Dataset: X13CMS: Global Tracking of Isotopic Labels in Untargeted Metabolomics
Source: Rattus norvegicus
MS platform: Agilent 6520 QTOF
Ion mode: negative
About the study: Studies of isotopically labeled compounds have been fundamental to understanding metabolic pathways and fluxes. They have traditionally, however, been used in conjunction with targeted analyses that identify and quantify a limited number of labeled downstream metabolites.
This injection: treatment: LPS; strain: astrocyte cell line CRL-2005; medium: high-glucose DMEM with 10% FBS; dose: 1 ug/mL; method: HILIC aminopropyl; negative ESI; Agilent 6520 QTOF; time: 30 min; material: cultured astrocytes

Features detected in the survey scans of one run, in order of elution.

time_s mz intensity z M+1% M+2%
985 357.836 3.9e3 - - -
985 444.876 2.9e3 - - -
985 355.839 2.8e3 - - -
985 385.019 2.8e3 - - -
985 240.017 2.7e3 - - -
985 295.982 2.4e3 - - -
985 221.959 2.4e3 - - -
986 176.983 5.2e3 - - -
986 128.033 4.5e3 - - -
986 156.994 3.1e3 - - -
987 291.093 4.9e3 - - -
987 210.035 4.3e3 - - -
987 360.127 3.8e3 - - -
987 188.010 3.3e3 - - -
987 336.077 3.2e3 - - -
987 258.984 2.7e3 - - -
987 83.025 2.6e3 - - -
987 317.036 2.2e3 - - -
988 300.109 1.1e4 - - -
988 268.101 8.9e3 - - -
988 235.035 8.8e3 - - -
988 147.995 7.4e3 - - -
988 314.125 6.9e3 - - -
988 328.981 3.7e3 - - -
988 292.038 3.7e3 - - -
988 194.054 3.1e3 - - -
988 440.010 2.4e3 - - -
988 274.123 2.2e3 - - -
989 271.084 9.8e3 - - -
989 392.005 5.4e3 - - -
989 374.038 4.4e3 - - -
989 310.002 4.0e3 - - -
989 281.069 3.3e3 - - -
989 402.975 3.3e3 - - -
989 522.013 2.7e3 - - -
989 300.110 2.6e3 - - -
989 102.957 2.3e3 - - -
990 604.013 4.4e3 - - -
990 456.041 4.0e3 - - -
990 474.008 3.9e3 - - -
990 538.041 3.6e3 - - -
990 117.975 3.2e3 - - -
990 481.038 2.5e3 - - -
990 225.077 2.4e3 - - -
990 402.030 2.2e3 - - -
991 410.984 8.8e3 - - -
991 686.012 4.9e3 - - -
991 556.010 4.5e3 - - -
991 614.981 2.9e3 - - -
991 320.974 2.6e3 - - -
991 338.935 2.5e3 - - -
991 591.985 2.4e3 - - -
991 209.059 2.3e3 - - -
992 212.056 7.1e3 - - -
992 638.012 4.6e3 - - -
992 720.010 4.6e3 - - -
992 639.995 2.9e3 - - -
992 696.986 2.7e3 - - -
992 113.020 2.6e3 - - -
992 253.058 2.3e3 - - -
992 337.233 4.3e3 - - -
992 802.005 3.8e3 - - -
992 209.003 3.4e3 - - -
992 778.981 2.8e3 - - -
992 458.064 2.5e3 - - -
992 422.977 2.5e3 - - -
992 584.942 2.5e3 - - -
992 699.015 2.4e3 - - -
992 365.263 2.4e3 - - -
992 510.002 2.3e3 - - -
993 492.986 9.0e3 - - -
993 291.005 6.4e3 - - -
993 912.964 3.0e3 1 58 73
993 1008.969 2.3e3 - - -
993 208.007 2.2e3 - - -
994 850.010 5.8e3 - - -
994 663.055 5.2e3 - - -
994 750.983 3.8e3 - - -
994 727.013 2.9e3 - - -
994 996.966 2.5e3 - - -
994 1022.007 2.4e3 - - -
994 904.992 2.2e3 - - -
995 504.989 5.9e3 - - -
995 768.009 5.1e3 - - -
995 838.989 2.5e3 - - -
995 636.025 2.2e3 - - -
996 257.044 2.9e3 - - -
996 881.507 2.7e3 2 105 -
996 860.007 2.2e3 - - -
997 581.056 4.9e3 - - -
997 61.019 4.0e3 - - -
997 778.991 2.6e3 - - -
997 1358.978 2.3e3 - - -
998 373.008 7.1e3 - - -
998 1194.991 2.8e3 - - -
999 1045.516 2.5e3 - - -
999 704.051 2.5e3 - - -
999 865.032 2.4e3 - - -
999 1048.990 2.3e3 - - -
1000 537.014 6.8e3 - - -
